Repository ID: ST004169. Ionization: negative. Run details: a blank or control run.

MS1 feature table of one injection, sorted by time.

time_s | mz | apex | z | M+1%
1473 | 172.141 | 1.5e5 | - | -
1473 | 257.021 | 1.5e5 | - | -
1473 | 139.014 | 1.4e5 | - | -
1473 | 181.998 | 1.3e5 | - | -
1473 | 133.064 | 1.1e5 | - | -
1473 | 71.012 | 1.1e5 | - | -
1475 | 160.507 | 1.6e5 | - | -
1475 | 113.034 | 1.6e5 | - | -
1475 | 232.046 | 1.5e5 | - | -
1475 | 255.026 | 1.5e5 | - | -
1477 | 216.015 | 1.6e5 | - | -
1477 | 357.047 | 1.4e5 | - | -
1477 | 212.010 | 1.4e5 | - | -
1477 | 112.050 | 1.2e5 | - | -
1477 | 211.036 | 1.2e5 | - | -
1479 | 177.988 | 1.8e5 | - | -
1479 | 276.015 | 1.5e5 | - | -
1479 | 297.027 | 1.3e5 | - | -
1481 | 130.057 | 1.5e5 | - | -
1481 | 152.070 | 1.5e5 | - | -
1481 | 116.985 | 1.3e5 | - | -
1481 | 167.008 | 9.4e4 | - | -
1483 | 204.514 | 1.5e5 | - | -
1483 | 149.944 | 1.4e5 | - | -
1485 | 253.216 | 1.3e5 | - | -
1485 | 192.030 | 1.2e5 | - | -
1487 | 177.012 | 1.6e5 | - | -
1487 | 199.133 | 1.4e5 | - | -
1487 | 282.251 | 1.3e5 | - | -
1489 | 280.997 | 1.8e5 | - | -
1489 | 208.039 | 1.6e5 | - | -
1489 | 178.024 | 1.4e5 | - | -
1489 | 159.929 | 1.3e5 | - | -
1489 | 189.023 | 1.2e5 | - | -
1491 | 155.070 | 1.8e5 | - | -
1491 | 220.036 | 1.6e5 | - | -
1491 | 124.982 | 1.3e5 | - | -
1491 | 135.938 | 1.2e5 | - | -
1491 | 297.242 | 1.1e5 | - | -
1493 | 393.059 | 1.4e5 | - | -
